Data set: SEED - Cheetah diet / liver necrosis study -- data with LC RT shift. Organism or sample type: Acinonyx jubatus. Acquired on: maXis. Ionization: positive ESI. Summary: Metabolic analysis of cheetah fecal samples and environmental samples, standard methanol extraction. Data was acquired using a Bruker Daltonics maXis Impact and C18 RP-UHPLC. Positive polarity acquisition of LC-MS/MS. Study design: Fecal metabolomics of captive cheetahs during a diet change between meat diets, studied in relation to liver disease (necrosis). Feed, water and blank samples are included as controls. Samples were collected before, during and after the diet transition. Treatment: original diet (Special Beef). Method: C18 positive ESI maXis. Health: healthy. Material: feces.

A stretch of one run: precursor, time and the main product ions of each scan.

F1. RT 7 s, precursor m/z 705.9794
# m/z	Height
602.0217	12
644.0089	100
645.0169	14
685.9667	5
705.9834	34

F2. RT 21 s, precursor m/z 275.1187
# m/z	Height
111.0800	3
142.0443	9
143.0525	16
144.0600	7
155.0271	8
156.0369	3
157.0420	3
157.0680	3
168.1130	2
187.0788	41
188.0855	100
189.0880	8
190.0815	4
201.0339	11
230.0955	5
275.1176	19

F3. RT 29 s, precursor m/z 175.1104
# m/z	Height
72.0814	16
90.9499	6
110.9753	100
128.9858	36
130.0674	5
138.9709	9
146.9964	12

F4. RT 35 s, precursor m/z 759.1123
# m/z	Height
121.0651	34
122.0694	4
138.0926	16
540.0093	3
622.0282	100
623.0347	16
624.0353	2

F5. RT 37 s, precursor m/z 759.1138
# m/z	Height
121.0654	37
122.0690	4
138.0917	13
540.0090	3
622.0287	100
623.0314	15

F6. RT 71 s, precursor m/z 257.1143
# m/z	Height
80.0494	5
82.0663	16
84.0803	8
108.0442	78
109.0522	10
111.0566	7
125.0705	58
126.0779	8
149.0243	25
233.1259	5
240.0877	100
241.0930	6
257.1121	68

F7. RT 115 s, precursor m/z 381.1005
# m/z	Height
87.0271	5
107.0494	24
114.0375	22
122.0604	7
126.0379	5
128.0536	6
133.0308	4
134.0609	4
136.0767	5
143.0644	9
146.0607	5
148.0761	5
160.0434	70
161.0713	4
163.0875	9
174.0576	9
180.0664	5
183.0593	12
189.0698	100
190.0734	6
191.0825	14
201.0687	4
217.0615	11
243.1135	11
277.1005	7
295.1112	4
305.0965	9
323.1065	18

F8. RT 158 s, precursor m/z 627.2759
# m/z	Height
116.0708	9
171.0778	15
174.0940	6
189.0892	6
200.1035	6
228.0992	7
240.0948	5
286.1424	32
287.1436	10
342.1371	13
343.1670	9
398.1724	12
494.2036	6
512.2061	9
513.2269	11
609.2714	8
623.0277	7
624.0312	100
625.0319	14
627.2728	35

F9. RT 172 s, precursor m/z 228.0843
# m/z	Height
87.0267	18
95.0504	8
107.0494	17
114.0378	32
119.0504	7
122.0605	100
123.0640	8
131.0492	4
133.0294	5
133.0532	7
134.0608	23
135.0584	6
136.0755	4
137.0055	6
146.0613	19
148.0761	24
153.0661	5
160.0435	18
161.0717	6
162.0560	8
163.0874	16
165.0667	5
173.0714	17
180.0662	10
188.1086	6
189.0680	10
191.0833	5
217.0612	8

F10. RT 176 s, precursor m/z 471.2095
# m/z	Height
70.0660	4
110.0712	3
122.0601	4
129.1028	2
132.0660	14
133.0748	3
155.0822	5
156.0782	2
159.0762	2
160.0434	4
161.0728	3
166.0534	3
171.0766	3
171.1148	3
173.0939	3
179.0830	3
187.1091	3
189.0763	2
195.0773	65
196.0805	7
201.1243	3
214.1176	2
223.0720	100
224.0753	12
225.0795	3
232.1451	3
294.1465	12
322.1403	11

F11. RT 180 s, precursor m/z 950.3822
# m/z	Height
85.0304	6
126.0562	14
127.0388	11
133.0597	7
138.0557	43
144.0673	6
145.0519	23
163.0596	22
164.0628	5
168.0667	46
186.0782	31
196.0592	6
204.0886	100
205.0898	8
222.1024	6
274.0929	17
290.0854	8
292.1039	8
322.1449	6
325.1086	6
332.1893	6
366.1409	48
512.2003	6
517.1912	6
528.1914	18
562.3118	27
563.3145	9
927.4443	6

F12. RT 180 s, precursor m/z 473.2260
# m/z	Height
70.0660	3
86.0966	2
116.0718	16
122.0612	3
155.0824	3
161.0708	2
166.0519	3
173.0923	4
195.0777	69
196.0806	7
201.1256	2
213.0871	4
215.1396	3
223.0727	100
224.0760	12
232.1459	4
242.0802	2
244.1328	2
294.1469	12
322.1400	8

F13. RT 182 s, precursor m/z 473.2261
# m/z	Height
70.0658	2
86.0971	2
101.0729	4
116.0715	14
122.0608	4
129.0659	2
146.0941	2
157.0980	2
161.0733	2
166.0517	2
167.0822	3
183.1134	3
186.0881	2
187.1089	9
195.0777	61
196.0800	6
213.0903	4
223.0726	100
224.0766	11
232.1459	4
257.1249	5
294.1462	10
295.1470	2
322.1411	8
327.1207	3
345.1348	3

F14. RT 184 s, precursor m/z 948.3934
# m/z	Height
126.0557	22
127.0391	7
138.0566	37
139.0604	9
145.0506	20
163.0627	39
168.0664	54
171.0771	7
186.0795	26
204.0877	100
205.0908	11
274.0954	35
284.1650	14
290.0868	10
291.1333	7
292.1089	10
366.1452	31
367.1408	6
415.2199	24
462.2315	6
499.2889	8
517.3075	9
528.1923	17
529.1992	8
543.2592	6
600.3323	6
720.3785	51
721.3853	19

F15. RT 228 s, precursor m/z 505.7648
# m/z	Height
120.0815	15
255.0667	100
256.0702	19
267.1501	2
373.2105	4

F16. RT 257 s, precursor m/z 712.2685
# m/z	Height
215.1415	2
409.2365	3
532.2046	3
534.2489	6
535.2576	2
550.2175	55
551.2206	14
552.2191	6
553.2194	1
568.2274	9
569.2332	3
712.2689	100

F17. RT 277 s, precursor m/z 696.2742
# m/z	Height
85.0288	1
109.0289	1
127.0397	2
145.0511	1
148.0048	1
169.0502	1
187.0614	2
227.0525	1
381.0754	1
423.0829	2
437.2187	2
441.0995	1
446.2249	1
497.0853	2
498.0866	1
500.2474	1
516.2112	2
518.2532	3
519.2600	1
520.2619	1
523.1230	1
534.2219	23
535.2249	8
536.2227	2
557.1016	1
576.2346	1
680.3090	1
696.2739	100

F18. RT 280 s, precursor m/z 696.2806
# m/z	Height
97.0276	10
109.0291	30
127.0395	40
145.0494	21
169.0496	34
187.0612	54
201.1667	10
247.0813	18
261.0268	17
273.0288	20
363.0701	12
381.0675	14
423.0828	82
424.0875	12
437.2203	36
437.7184	14
438.2245	15
441.0961	33
446.2313	31
446.7220	21
464.2850	10
497.0822	100
498.0875	16
518.2053	11
523.1285	13
534.2228	20
557.1025	21
696.2783	72

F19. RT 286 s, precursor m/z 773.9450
# m/z	Height
126.0225	4
208.0648	3
227.1445	4
319.2438	6
337.2542	25
338.2577	7
462.2686	100
463.2719	30
464.2699	9
480.2788	26
481.2821	8
482.2809	3
498.2888	12
499.2927	4
516.2993	4

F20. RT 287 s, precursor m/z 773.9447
# m/z	Height
126.0227	3
208.0647	3
227.1441	3
319.2433	6
337.2545	25
338.2577	6
462.2689	100
463.2726	30
464.2705	9
480.2792	26
481.2824	8
482.2812	2
498.2894	13
499.2928	4
516.2996	4

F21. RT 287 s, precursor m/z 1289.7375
# m/z	Height
337.2542	9
338.2568	3
462.2690	100
463.2719	30
464.2706	8
480.2798	71
481.2823	21
482.2819	7
498.2897	71
499.2932	19
500.2917	6
516.3002	34
517.3037	10
518.3005	3
1013.5831	4
1014.5849	2
1031.5914	52
1032.5936	30
1033.5951	16
1034.5978	5
1035.5964	2

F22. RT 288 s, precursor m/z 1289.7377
# m/z	Height
337.2544	8
338.2569	3
462.2692	100
463.2721	27
464.2710	10
480.2799	70
481.2832	20
482.2815	6
498.2898	66
499.2928	20
500.2917	6
516.3005	32
517.3046	9
518.3031	3
1013.5783	5
1014.5837	2
1031.5911	51
1032.5945	31
1033.5917	15
1034.5972	5

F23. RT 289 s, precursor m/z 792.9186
# m/z	Height
126.0233	6
208.0661	4
209.1316	3
227.1430	5
319.2441	9
337.2541	30
338.2569	8
413.2689	3
462.2686	100
463.2731	33
464.2691	10
480.2789	21
481.2816	5
484.2579	3
498.2892	6
500.2158	40
501.2197	13
502.2153	4
502.2601	4
518.2255	12
519.2316	3
520.2736	6
536.2371	4
538.2823	13
539.2842	4
554.2482	16
555.2505	4
560.2680	4

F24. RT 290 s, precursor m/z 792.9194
# m/z	Height
126.0222	6
148.0049	3
208.0636	4
213.1652	4
227.1443	5
319.2449	9
337.2540	33
338.2555	8
395.2556	3
462.2688	100
463.2715	30
464.2705	11
480.2797	21
481.2826	4
484.2453	3
498.2880	6
500.2151	41
501.2189	11
502.2171	4
502.2594	5
518.2280	10
520.2704	7
536.2340	3
538.2815	17
539.2824	5
554.2480	16
555.2524	4
560.2635	8

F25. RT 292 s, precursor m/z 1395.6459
# m/z	Height
109.0297	5
127.0391	20
141.0203	3
163.0620	5
169.0504	25
175.0600	3
187.0607	10
211.0605	5
229.0718	61
230.0763	4
289.0932	100
290.0979	11
421.3481	7
422.3535	4
439.3567	13
440.3649	4
457.3662	10
458.3721	5
462.2688	15
463.2693	5
480.2776	9
498.2879	8
538.2793	4
597.3799	3
615.3898	4
633.3973	3
682.3229	10
683.3205	3

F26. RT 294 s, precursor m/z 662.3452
# m/z	Height
126.0227	9
208.0652	6
213.1650	3
227.1810	3
241.1964	4
319.2436	4
337.2540	19
338.2573	5
355.2652	3
462.2683	100
463.2719	29
464.2707	8
480.2787	22
481.2827	6

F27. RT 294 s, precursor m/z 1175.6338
# m/z	Height
337.2533	3
462.2690	100
463.2711	31
464.2716	9
480.2792	49
481.2814	19
482.2832	5
498.2894	63
499.2935	15
500.2852	5
516.2998	6
660.3410	3
661.3461	2
682.3217	3
698.2870	4
1013.5764	3

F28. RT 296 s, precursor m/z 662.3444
# m/z	Height
126.0229	12
208.0654	6
213.1648	2
227.1790	4
241.1965	3
319.2458	5
337.2542	23
338.2581	4
355.2654	4
462.2682	100
463.2719	28
464.2680	10
480.2792	20
481.2834	5
482.2813	2
554.2479	3

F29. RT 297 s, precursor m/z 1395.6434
# m/z	Height
109.0292	33
127.0393	9
139.0400	4
141.0190	6
145.0507	5
159.0298	5
163.0611	15
169.0505	100
170.0537	9
187.0616	4
229.0719	41
230.0745	4
241.0697	3
283.0833	4
289.0928	52
290.0973	6
321.0835	5
331.1040	4
421.1357	12
421.3475	27
422.3519	10
439.3589	45
440.3615	13
457.3689	30
458.3724	10
597.3784	6
615.3893	8
633.3994	4

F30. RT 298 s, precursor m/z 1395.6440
# m/z	Height
109.0281	34
127.0394	13
141.0191	6
145.0501	6
159.0291	5
163.0611	19
169.0505	100
170.0535	7
187.0612	4
189.1618	4
201.1655	5
219.1756	5
229.0714	29
230.0770	5
283.0817	4
289.0919	43
290.0942	4
331.1077	4
421.1353	11
421.3477	23
422.3521	10
439.3580	47
440.3610	15
457.3698	30
458.3748	9
597.3812	5
615.3866	10
634.4023	4

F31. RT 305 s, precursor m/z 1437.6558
# m/z	Height
85.0295	4
91.0399	5
97.0292	5
109.0296	27
115.0378	4
127.0401	16
139.0395	9
141.0187	3
145.0494	3
157.0488	9
163.0618	6
169.0512	100
170.0565	5
175.0633	14
187.0640	4
229.0710	30
289.0931	53
290.0987	3
291.0957	3
299.1473	6
351.2220	3
457.3714	4
461.1913	3
463.1461	26
464.1556	6
475.1791	4
1255.5848	3

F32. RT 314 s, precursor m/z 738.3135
# m/z	Height
109.0282	8
110.0309	1
145.0497	2
169.0486	4
189.0080	1
285.0240	1
347.0936	1
406.1751	1
423.0770	5
441.0945	2
479.2271	3
488.2316	2
497.0831	4
538.2567	1
539.0963	1
542.2858	3
543.2952	2
558.2559	3
560.3003	6
561.3104	2
562.2941	1
564.2834	1
576.2653	18
577.2733	6
578.2727	3
618.2802	2
738.3199	100

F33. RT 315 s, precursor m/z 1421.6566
# m/z	Height
109.0287	26
110.0329	2
111.0444	2
127.0385	6
129.0542	2
139.0399	4
141.0172	3
147.0643	3
163.0601	3
169.0502	100
170.0542	9
211.0601	10
271.0816	22
272.0861	2
331.1035	65
332.1076	10
421.3473	12
422.3501	4
439.3586	24
440.3620	8
441.3620	2
457.3696	22
458.3718	6
544.2732	2
615.3898	5

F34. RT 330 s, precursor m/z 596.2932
# m/z	Height
97.0671	2
123.0767	2
159.1156	2
175.1115	2
215.1458	2
227.1439	3
267.1793	2
269.1934	3
339.2715	3
361.2842	2
379.3009	6
380.3049	2
383.3278	1
397.3097	33
398.3160	12
399.3182	3
415.3212	7
416.3245	2
433.3329	5
434.3309	2
542.2626	2
560.2704	1
576.2737	2
578.2842	11
579.2882	4
594.2759	16
594.3582	2
596.2930	100

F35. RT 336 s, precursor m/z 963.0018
# m/z	Height
85.0286	37
129.0553	83
147.0661	49
189.1649	17
203.1802	15
423.3635	64
424.3675	21
441.3716	38
442.3790	15
481.0878	24
491.2412	62
491.7406	24
500.2449	53
500.7484	27
507.1353	100
508.1353	17
523.0989	20
541.1097	24
645.2979	15
720.4307	14
733.3119	28
733.8087	19
835.4157	21
853.4241	30
889.4706	19
889.9735	16
890.4725	12
962.9982	16

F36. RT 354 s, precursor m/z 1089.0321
# m/z	Height
85.0281	17
101.0228	15
127.0395	59
129.0551	37
141.0178	13
145.0499	85
147.0655	31
177.1669	9
203.1794	12
217.1949	17
405.3541	33
423.3628	74
424.3641	23
441.3736	9
482.2383	13
491.2411	13
507.1333	100
508.1366	19
523.0963	9
541.1063	13
790.9371	9
871.4503	9
871.9610	14
944.9833	12
963.4617	44
964.4645	26
981.4813	23
982.4793	14

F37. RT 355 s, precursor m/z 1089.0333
# m/z	Height
145.0491	46
217.1920	12
405.3458	19
423.3589	66
445.1367	11
507.1346	100
508.1479	21
567.4022	11
581.3867	18
775.7044	11

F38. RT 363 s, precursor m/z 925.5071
# m/z	Height
127.0399	11
141.0186	13
145.0497	32
149.1328	3
159.0294	7
163.0605	7
177.1641	5
189.1643	5
201.1655	9
203.1810	8
205.1593	5
207.1753	4
215.1787	4
217.1968	10
229.1953	4
365.3226	7
366.3250	3
405.3522	24
406.3548	9
423.3635	100
424.3652	33
425.3692	5
441.3708	3
567.4064	6
568.4099	4
599.3972	7
600.3976	4
922.0096	9

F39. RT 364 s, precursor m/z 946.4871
# m/z	Height
343.0673	5
361.0749	48
362.0779	11
462.2761	4
607.4008	4
946.4855	100

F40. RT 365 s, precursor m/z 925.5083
# m/z	Height
111.0803	5
123.1171	5
127.0401	15
141.0192	18
145.0495	19
149.1351	7
159.0316	4
177.1640	10
201.1658	5
203.1819	9
205.1605	9
207.1752	5
217.1958	8
255.2143	6
297.2593	5
365.3246	5
405.3547	24
406.3536	6
423.3604	79
424.3667	24
425.3659	5
437.1895	5
567.4019	8
599.3981	9
600.3903	6
921.8558	5
922.0112	100
923.0119	49

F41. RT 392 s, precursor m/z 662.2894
# m/z	Height
148.0758	3
190.0872	6
205.0975	6
255.1131	15
271.1099	3
271.1417	3
281.1259	2
283.1128	5
287.1407	3
299.1053	4
299.1359	4
300.1487	6
301.1536	5
313.1558	100
314.1574	20
315.1358	10
329.1508	5
331.1271	2
340.1411	3
341.1500	11
342.1584	3
383.1622	4
427.1883	5
455.1819	13
456.1836	7
457.1990	12
458.1966	3
662.2898	19

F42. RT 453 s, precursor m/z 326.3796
# m/z	Height
186.2230	26
326.3797	100

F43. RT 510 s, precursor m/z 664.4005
# m/z	Height
122.0608	29
123.0641	6
160.0440	20
171.0178	6
189.0653	6
190.0650	6
194.0811	5
200.0377	35
201.0423	5
203.1025	4
217.0634	53
218.0679	9
222.0790	7
229.0622	5
232.0649	12
234.0235	7
242.8476	5
249.0908	29
250.0939	4
275.0681	21
276.0714	8
284.2982	9
311.2930	6
349.0875	100
350.0880	19
388.3205	19
389.3205	4
391.3152	9

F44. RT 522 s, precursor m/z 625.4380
# m/z	Height
331.9562	3
393.9724	2
411.3430	3
413.9801	2
455.9906	2
475.9950	3
477.9889	5
540.0086	12
541.0109	2
558.0157	6
622.0291	100
623.0334	27

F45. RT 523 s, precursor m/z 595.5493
# m/z	Height
137.0567	4
143.0902	4
177.0877	5
184.8895	6
247.2462	5
310.3131	20
313.2900	6
314.2983	4
331.3050	4
343.2643	5
439.3678	6
577.5387	29
578.5402	12
595.5468	100

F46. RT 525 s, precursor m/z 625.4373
# m/z	Height
393.9715	4
411.3438	3
455.9883	3
475.9934	3
477.9897	6
540.0059	13
541.0071	2
558.0168	4
622.0297	100
623.0322	25

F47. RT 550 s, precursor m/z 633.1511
# m/z	Height
223.0660	3
224.0669	2
225.0485	3
267.1225	2
285.0165	2
286.0122	2
287.0077	3
299.0658	2
300.0691	2
355.0683	6
356.0711	3
357.0688	12
358.0727	3
431.0825	3
630.5630	3
631.3047	2
631.4283	2
633.1503	100

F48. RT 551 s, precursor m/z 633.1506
# m/z	Height
165.0520	2
167.0574	2
208.0352	2
209.0292	2
223.0672	3
224.0658	2
225.0573	2
227.0451	2
266.9985	1
268.9975	3
281.0463	1
283.0497	2
283.2681	1
287.0092	3
299.0645	4
300.0616	2
301.0686	2
302.0573	2
341.0244	2
343.0154	2
355.0706	4
356.0731	5
357.0688	6
358.0674	3
361.0244	2
372.1078	2
373.0910	2
633.1503	100

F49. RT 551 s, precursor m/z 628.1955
# m/z	Height
73.0476	9
121.0148	6
123.0416	8
149.0440	7
167.0562	9
207.0331	10
223.0649	49
224.0666	13
225.0460	28
266.9994	26
281.0529	15
282.0512	8
285.0111	40
286.0159	10
287.0048	9
297.0835	10
299.0635	52
300.0646	9
341.0197	13
355.0707	100
356.0690	30
357.0685	15
358.0685	10
359.0312	28
360.0316	6
371.1031	28
372.1017	8
429.0849	9

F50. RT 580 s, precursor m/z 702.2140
# m/z	Height
149.0449	8
223.0647	36
224.0659	7
225.0443	19
267.0006	17
281.0506	15
282.0600	6
285.0093	26
297.0846	14
299.0611	29
300.0613	7
301.0629	10
341.0206	21
342.0206	8
355.0705	100
356.0717	45
357.0706	13
358.0711	9
359.0294	41
360.0329	11
361.0279	13
371.1016	27
372.1035	10
415.0416	6
429.0885	21
430.0883	12
431.0861	9
445.1175	7

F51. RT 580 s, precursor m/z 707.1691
# m/z	Height
73.0468	1
184.8906	1
223.0652	3
224.0695	1
225.0612	2
267.0014	1
268.9968	1
281.0468	1
282.0524	1
283.0370	1
285.0180	1
286.0102	1
299.0698	2
300.0690	1
301.0595	1
343.0148	1
355.0701	6
356.0737	4
357.0699	6
359.0354	2
359.0676	1
360.0322	1
361.0270	2
373.1031	1
429.0899	1
431.0851	2
703.8020	1
707.1683	100
